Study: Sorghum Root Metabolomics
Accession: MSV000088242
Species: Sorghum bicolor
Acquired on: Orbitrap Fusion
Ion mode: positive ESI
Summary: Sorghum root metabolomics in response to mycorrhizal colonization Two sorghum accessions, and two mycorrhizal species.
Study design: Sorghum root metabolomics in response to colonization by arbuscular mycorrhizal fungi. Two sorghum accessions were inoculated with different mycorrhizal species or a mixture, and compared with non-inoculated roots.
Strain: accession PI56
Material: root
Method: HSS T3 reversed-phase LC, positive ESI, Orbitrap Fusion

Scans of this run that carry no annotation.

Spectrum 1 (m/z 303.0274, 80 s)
strong (>30%): 218.9834 233.0105 190.9884
medium (5-30%): 200.9727
weak (<5%): 190.0042 232.0161 172.9785 236.9059 233.1014 191.9880 139.0560 215.0009 147.0249 212.7931

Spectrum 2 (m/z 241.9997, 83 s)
strong (>30%): 190.9884 218.9833
medium (5-30%): 162.9934 134.9984 153.0090
weak (<5%): 200.9732 172.9783 231.9695 144.9835

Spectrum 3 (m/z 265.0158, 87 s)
strong (>30%): 218.9835 190.9885
medium (5-30%): 162.9935 200.9730 172.9780 134.9985
weak (<5%): 153.0091 144.9831 116.9880 154.9678

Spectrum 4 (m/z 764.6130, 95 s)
strong (>30%): 354.7737 370.7479 512.6800 528.6531 212.8421
medium (5-30%): 122.9242 338.8001 196.8689 544.6317 386.7224 206.8867
weak (<5%): 598.6448 214.8403 759.8113

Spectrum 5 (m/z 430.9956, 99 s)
strong (>30%): 192.9984 208.9723
medium (5-30%): 177.0244
weak (<5%): 191.9453 210.9706 194.9960 175.9715 190.9616 174.9877

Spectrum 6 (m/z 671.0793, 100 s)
strong (>30%): 192.9986 208.9725
medium (5-30%): 177.0246 347.0341 210.9708 331.0602
weak (<5%): 194.9973 369.0164 329.0244 346.9964 209.9752 331.0218 344.9982 363.0075

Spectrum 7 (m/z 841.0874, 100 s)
strong (>30%): 208.9726 192.9986
medium (5-30%): 210.9708 347.0356 344.9988 177.0246 346.9963 378.9831
weak (<5%): 209.9755 363.0098 329.0246 194.9968 331.0607 191.9456

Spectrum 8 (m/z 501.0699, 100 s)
strong (>30%): 192.9986 177.0245
medium (5-30%): 210.9712
weak (<5%): 329.0263 208.9729 331.0243 194.9972 346.9951 290.9296

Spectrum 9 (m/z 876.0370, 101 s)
strong (>30%): 208.9722 210.9707 192.9982
medium (5-30%): 344.9982 194.9965 209.9755 385.9730 363.0088
weak (<5%): 401.9446 441.2348 212.8416 310.7574 515.9741

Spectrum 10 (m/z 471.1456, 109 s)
strong (>30%): 133.0602
medium (5-30%): 87.0548 116.0340
weak (<5%): 88.0387

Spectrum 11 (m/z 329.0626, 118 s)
strong (>30%): 329.0625 283.0571
medium (5-30%): 314.0385
weak (<5%): 257.0396 273.9768 82.0745 179.0631

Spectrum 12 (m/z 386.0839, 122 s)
strong (>30%): 386.0840 283.0568 340.0786
medium (5-30%): 371.0599 224.0192
weak (<5%): 329.0652 120.0803 207.0583 225.0677 196.0257 352.0954 161.1484 87.0350 273.8224

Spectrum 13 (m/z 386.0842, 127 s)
strong (>30%): 386.0839 283.0568 340.0780
medium (5-30%): 224.0193 371.0616 196.0255
weak (<5%): 356.8698 189.1689

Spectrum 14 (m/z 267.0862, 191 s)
strong (>30%): 120.0803 177.0544
medium (5-30%): 147.0436 153.0547 83.8871

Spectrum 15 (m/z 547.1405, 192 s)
strong (>30%): 299.0874
medium (5-30%): 282.0604 196.0596 253.0821 194.0440 255.0971 299.0495
weak (<5%): 261.0330 87.0551 149.9857

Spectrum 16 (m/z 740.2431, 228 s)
strong (>30%): 195.0648 153.0543
medium (5-30%): 122.0263
weak (<5%): 99.9792 170.7928 305.1342 434.4961 176.9444

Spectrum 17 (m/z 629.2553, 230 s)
strong (>30%): 188.0706
medium (5-30%): 205.0972 146.0596
weak (<5%): 159.0919 144.0814 330.0585

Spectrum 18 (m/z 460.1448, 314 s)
strong (>30%): 315.1052 213.0950 212.0914 95.0370

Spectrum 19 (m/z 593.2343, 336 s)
strong (>30%): 188.0705
medium (5-30%): 269.0812 227.0914 146.0595 155.0700 205.0972
weak (<5%): 159.0907 181.0496 144.0806 209.0803 118.0644 405.9779 144.0681

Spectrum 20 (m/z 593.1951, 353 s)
strong (>30%): 188.0705 269.0812
medium (5-30%): 146.0597 205.0970
weak (<5%): 159.0910 269.1118 118.0650 265.8869 460.2951

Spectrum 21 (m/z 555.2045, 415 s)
strong (>30%): 300.1092 216.0880
medium (5-30%): 393.1530 240.0878 361.1257 230.1055 268.0825 258.0974 375.1429
weak (<5%): 170.9930

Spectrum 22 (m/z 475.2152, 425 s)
strong (>30%): 475.2144 313.0705
medium (5-30%): 179.0334 180.0372 329.1560 181.0397 383.7935 101.1119 437.7121

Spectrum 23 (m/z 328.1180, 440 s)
strong (>30%): 268.0685
medium (5-30%): 283.0597 267.0652 311.0554 208.0424 192.0476 255.0647
weak (<5%): 265.7878 221.9131 164.0525 133.0300

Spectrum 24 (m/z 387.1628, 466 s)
strong (>30%): 120.0439
medium (5-30%): 194.0809 88.0754 313.3842

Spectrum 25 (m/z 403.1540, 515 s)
strong (>30%): 198.0216 160.0060
medium (5-30%): 214.0530 167.0708 252.0678 373.7953 147.9212

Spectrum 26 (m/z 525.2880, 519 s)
strong (>30%): 525.2887
medium (5-30%): 173.5010 173.5197 114.4799 109.9493
weak (<5%): 112.3878

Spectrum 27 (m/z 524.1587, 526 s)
strong (>30%): 223.0597
medium (5-30%): 201.0538 147.0432 353.1026 195.0639 273.9192 119.0488 150.1810 151.0760 205.9979 104.8805

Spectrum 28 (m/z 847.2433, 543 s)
strong (>30%): 523.1384 685.1910
weak (<5%): 319.3644 800.5526 785.7334 231.7871 273.8625

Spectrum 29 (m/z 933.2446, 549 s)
strong (>30%): 523.1376 727.2007
medium (5-30%): 771.1869
weak (<5%): 179.0461 122.8803 568.3975

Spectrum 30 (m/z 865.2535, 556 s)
strong (>30%): 153.0546 273.0768 269.0817 121.0282
medium (5-30%): 541.1541 281.0819 389.1036
weak (<5%): 807.3024

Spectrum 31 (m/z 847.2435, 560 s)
strong (>30%): 523.1379 685.1911
weak (<5%): 620.7556 526.5322 86.1197 125.9741 320.8206

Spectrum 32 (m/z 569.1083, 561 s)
strong (>30%): 465.0970 407.1488
medium (5-30%): 294.0523 344.0678 339.0504 493.0934 321.0397 405.0977 437.1013 167.0696 255.0654 121.0282 497.1232 345.0741

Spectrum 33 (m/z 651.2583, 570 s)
strong (>30%): 137.0592 578.1957
medium (5-30%): 207.0650 253.0857 605.2194 163.0749 177.0537 361.1444 199.0747 297.1123 121.0283 285.1118 335.1280 349.1429

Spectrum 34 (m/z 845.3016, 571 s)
strong (>30%): 177.0542 151.0384 137.0590
medium (5-30%): 272.1037 145.0278 175.0380 281.1179 189.0900 147.0438 195.0645 313.1429 175.0752 187.0743 201.0540

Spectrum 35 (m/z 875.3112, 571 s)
strong (>30%): 177.0545 137.0593
medium (5-30%): 145.0281 201.0547 151.0385 175.0389 311.1278 161.0594 291.1028 279.1021 175.0752 251.1077 325.1062 147.0436

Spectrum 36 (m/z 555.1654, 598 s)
strong (>30%): 555.1656 295.0967 299.0916 388.0945 268.0731
medium (5-30%): 387.0867 523.1407 269.0810 415.1178 506.0919 419.1122 267.0652 423.1819 507.0944

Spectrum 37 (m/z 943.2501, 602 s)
strong (>30%): 153.0182 601.1367
medium (5-30%): 341.1037 191.0342 219.0292 179.0339 195.0285 517.1146 261.0399 493.1163 279.0496 177.0183 249.0395 367.0781

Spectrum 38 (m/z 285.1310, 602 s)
strong (>30%): 285.1307
medium (5-30%): 270.0521 242.0581
weak (<5%): 225.0894 267.0657 121.1004 233.8582 253.0873 120.0559 85.9889

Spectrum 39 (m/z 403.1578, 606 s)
strong (>30%): 267.0653 282.0887 125.0230 227.1260 253.0856 85.0282
medium (5-30%): 286.1021 95.0850

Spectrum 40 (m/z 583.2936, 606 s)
strong (>30%): 439.3205 203.1428 191.1430
medium (5-30%): 485.3283 199.1492 409.3103 217.1585 161.1328 235.0607 175.1472 201.1631 137.1332 379.3020 187.1491

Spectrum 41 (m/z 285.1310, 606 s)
strong (>30%): 285.1306 270.0526
medium (5-30%): 242.0568 221.0602 267.0641 239.1742 225.0905 107.9207 179.0495 135.8374

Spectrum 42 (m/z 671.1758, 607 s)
strong (>30%): 509.1233 671.1747
weak (<5%): 518.2315 89.9442 167.9951

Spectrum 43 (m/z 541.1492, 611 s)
strong (>30%): 295.0968 269.0809 398.1154
medium (5-30%): 383.0916 255.0655 523.1388 415.1172 121.0281
weak (<5%): 405.0973 321.0762 293.0405 281.0797 388.0949 398.0544

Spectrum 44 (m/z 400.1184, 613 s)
strong (>30%): 400.1177
medium (5-30%): 385.0935 371.4125 196.8738 207.9637

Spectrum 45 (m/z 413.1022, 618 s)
strong (>30%): 413.1020
medium (5-30%): 173.5184 173.4991
weak (<5%): 260.6715 95.3167 115.8686

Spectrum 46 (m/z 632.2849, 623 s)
strong (>30%): 289.1797 283.1105 162.0215 231.0421 485.2314 346.1830 347.1682 233.0595 364.1929 179.0487 215.0494 467.2242 382.2063 321.1526

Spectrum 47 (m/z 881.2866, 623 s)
strong (>30%): 421.1281 583.1802 269.0807
medium (5-30%): 121.0279 153.0545 271.0963 431.1335 281.0819
weak (<5%): 287.0900 595.9922 368.6840 154.0122

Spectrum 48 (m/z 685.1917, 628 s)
strong (>30%): 523.1382 383.0912 269.0807 384.0991
medium (5-30%): 255.0651
weak (<5%): 509.2141 435.1798 523.0465 523.2305 383.0356 387.0855 249.8215 409.9939 347.1071

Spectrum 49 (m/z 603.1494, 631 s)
strong (>30%): 121.0279
medium (5-30%): 405.0974 285.0750 299.0903 327.0896 153.0178 504.2520 223.8798 200.0949
weak (<5%): 137.1651

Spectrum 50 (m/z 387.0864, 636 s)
strong (>30%): 387.0868
medium (5-30%): 255.1199 183.0621 181.0823
weak (<5%): 197.0779

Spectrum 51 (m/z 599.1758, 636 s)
strong (>30%): 121.0279 151.0385
medium (5-30%): 269.0815 295.0796 167.0703 287.0921 202.7819 130.9849 98.8711 379.7252 242.1219
weak (<5%): 490.3839 463.7595

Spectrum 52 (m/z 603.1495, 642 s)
strong (>30%): 405.0973 541.1497 295.0966 121.0280 285.0756
medium (5-30%): 415.1184 269.0801 391.0819 267.0661
weak (<5%): 257.0813 356.2102 366.6565 87.0761 191.1964

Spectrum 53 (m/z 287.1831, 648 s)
strong (>30%): 287.1826 121.0279
medium (5-30%): 153.0180 161.0597 255.1213
weak (<5%): 193.0133 183.0640

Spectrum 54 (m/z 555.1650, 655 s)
strong (>30%): 295.0968 269.0811 398.1152 255.0656
medium (5-30%): 383.0916 299.0552 281.0813 415.1185 121.0285 283.0602
weak (<5%): 419.0738 537.1526 417.0956 435.1049

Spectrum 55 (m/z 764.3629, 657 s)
strong (>30%): 455.2571 344.1394
medium (5-30%): 242.1204 352.2300 277.2152 527.2780 231.0429 295.2267 335.2032 345.1463 224.1091 409.2526
weak (<5%): 326.2151 81.0694

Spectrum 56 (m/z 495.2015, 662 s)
strong (>30%): 495.2017
medium (5-30%): 309.0762 121.0280 308.0664 247.1310
weak (<5%): 117.0793

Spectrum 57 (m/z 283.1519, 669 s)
strong (>30%): 268.9783
medium (5-30%): 270.9583 121.0281 197.1151 81.0694 283.1494 266.9998
weak (<5%): 264.1902 193.0833 165.8927 145.8830 168.8914 136.0179

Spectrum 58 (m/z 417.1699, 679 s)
strong (>30%): 319.0963 417.1692
medium (5-30%): 255.0647 347.1287
weak (<5%): 320.1042 402.0725 234.1493 249.0732 149.0753 375.2586

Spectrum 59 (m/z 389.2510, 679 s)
strong (>30%): 389.2509
medium (5-30%): 173.5169 173.4978
weak (<5%): 211.6194 264.8549 105.3558

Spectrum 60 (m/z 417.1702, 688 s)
strong (>30%): 417.1699
medium (5-30%): 359.1276 255.0650 385.0728 105.0693 228.0889

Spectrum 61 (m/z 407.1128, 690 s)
strong (>30%): 407.1128
medium (5-30%): 173.5110 148.5154 281.0807
weak (<5%): 148.5042 108.4162 136.2039 136.4412

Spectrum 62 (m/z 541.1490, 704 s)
strong (>30%): 281.0805 255.0648 269.0805 383.0910 384.0988
medium (5-30%): 523.1333 121.0280 401.1013
weak (<5%): 295.0587 403.0816 405.0977 383.0357 255.0962 155.0101

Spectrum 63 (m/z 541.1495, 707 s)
strong (>30%): 281.0807 255.0651 269.0803 384.0993 383.0918 155.0099
medium (5-30%): 299.2578 523.1387 121.0282 401.1022 405.0964
weak (<5%): 108.8680 293.1687 355.2169

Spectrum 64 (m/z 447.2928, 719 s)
strong (>30%): 447.2924
medium (5-30%): 285.1113
weak (<5%): 285.0772

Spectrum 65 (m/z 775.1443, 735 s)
strong (>30%): 655.1227
medium (5-30%): 654.1158 757.1332 775.1436
weak (<5%): 401.0675 371.0887 746.7933 772.0638 293.7606 147.8228 383.0906 113.8601

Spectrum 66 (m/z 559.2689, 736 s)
strong (>30%): 559.2684
medium (5-30%): 319.0956 387.1580 345.1111 477.1885 293.0810 357.1104 386.1516 343.0953
weak (<5%): 541.2545 385.1461 331.0954 346.1230 371.1277

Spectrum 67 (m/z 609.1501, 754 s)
strong (>30%): 455.0877
medium (5-30%): 121.0279 353.0775 414.0620
weak (<5%): 469.9191 597.2582 243.7315 105.0190 455.1415

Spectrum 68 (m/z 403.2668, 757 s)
strong (>30%): 403.2668
medium (5-30%): 173.5175 173.4987
weak (<5%): 266.3042 198.3170 180.2104 128.6450

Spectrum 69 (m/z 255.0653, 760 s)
strong (>30%): 255.0645
medium (5-30%): 173.4999 173.5188
weak (<5%): 126.8895 208.6185 85.3730 149.9506 94.5267 180.7069 191.4742 118.6780

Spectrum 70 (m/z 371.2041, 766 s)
strong (>30%): 371.2038
medium (5-30%): 173.5078 148.5123 148.5233 205.8963 307.9167 88.4327 108.7369

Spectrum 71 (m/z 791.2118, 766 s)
strong (>30%): 269.0807
medium (5-30%): 383.0913 523.1401 384.0996
weak (<5%): 255.0652 201.8258 511.3918

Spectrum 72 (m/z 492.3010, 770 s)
strong (>30%): 492.3007 423.2427
medium (5-30%): 113.0592
weak (<5%): 204.0646 423.3098 412.8762 359.9483 220.9960 431.1028

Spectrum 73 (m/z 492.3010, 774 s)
strong (>30%): 492.3011
medium (5-30%): 320.2581 365.2134 179.1812 190.1947

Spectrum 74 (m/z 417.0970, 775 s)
strong (>30%): 121.0279 297.0757
medium (5-30%): 371.2397 323.0561 375.0892
weak (<5%): 402.9630 313.1983 255.0663 126.8714 245.0552 101.1228 83.8847

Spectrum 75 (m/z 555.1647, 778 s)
strong (>30%): 269.0808 295.0966 121.0279
medium (5-30%): 415.1176
weak (<5%): 432.3583 164.2137

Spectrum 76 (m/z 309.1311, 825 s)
strong (>30%): 309.1305 179.1060
medium (5-30%): 173.5070
weak (<5%): 109.0274

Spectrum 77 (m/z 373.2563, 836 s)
strong (>30%): 373.2557
medium (5-30%): 270.2696 269.2661 268.2634
weak (<5%): 191.0333 290.8448 193.7934 113.0980

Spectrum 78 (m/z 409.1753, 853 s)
strong (>30%): 409.1749
medium (5-30%): 311.8713 182.2142 187.2281

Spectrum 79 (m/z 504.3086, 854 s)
strong (>30%): 332.2945
medium (5-30%): 434.1765 435.1797 313.2702
weak (<5%): 433.1830 376.2591 377.2639 214.8066 169.9953 148.1414

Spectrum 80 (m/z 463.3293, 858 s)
strong (>30%): 376.2593
medium (5-30%): 88.0752 173.5053 148.5195 148.5087 148.4976 148.5309
weak (<5%): 80.6941 155.3032

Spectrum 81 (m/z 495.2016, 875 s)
strong (>30%): 495.2025
medium (5-30%): 309.0760 435.1831 184.0729 82.9748 236.2730 169.7925

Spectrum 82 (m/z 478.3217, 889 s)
strong (>30%): 478.3218
medium (5-30%): 337.2737 306.2787 422.8344

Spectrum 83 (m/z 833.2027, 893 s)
strong (>30%): 383.0472
medium (5-30%): 340.0060 173.5162 148.5220 148.5116 146.0256

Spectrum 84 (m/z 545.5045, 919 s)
strong (>30%): 472.4155 123.1164 545.5048
medium (5-30%): 406.3664
weak (<5%): 247.1573

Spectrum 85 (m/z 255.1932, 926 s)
strong (>30%): 81.0696 83.0852 135.1161 97.1008 95.0852 107.0852 93.0697 109.1007 121.1004 97.0641 97.0283 170.9098

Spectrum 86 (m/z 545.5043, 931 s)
strong (>30%): 472.4153 123.1163 545.5049
medium (5-30%): 406.3671 407.8644
weak (<5%): 118.1167 303.6922

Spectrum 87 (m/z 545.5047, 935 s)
strong (>30%): 472.4151 123.1164 545.5040
medium (5-30%): 406.3679
weak (<5%): 304.7186 262.2284

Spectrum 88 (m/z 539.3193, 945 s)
strong (>30%): 539.3191
medium (5-30%): 283.2820 282.2799 284.2841
weak (<5%): 448.7724 83.0629 440.2916 229.1096 415.9376 193.9035

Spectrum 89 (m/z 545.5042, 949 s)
strong (>30%): 472.4155 123.1165
medium (5-30%): 545.5045 406.3682
weak (<5%): 145.8293

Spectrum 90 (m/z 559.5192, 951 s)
strong (>30%): 486.4309 559.5192 123.1164
medium (5-30%): 420.3837
weak (<5%): 341.1944 534.8914 281.9717 116.8987 135.8986

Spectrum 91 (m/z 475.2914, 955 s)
strong (>30%): 307.1092 251.0463 363.1720
medium (5-30%): 95.0847 299.2574 430.0071 426.0741
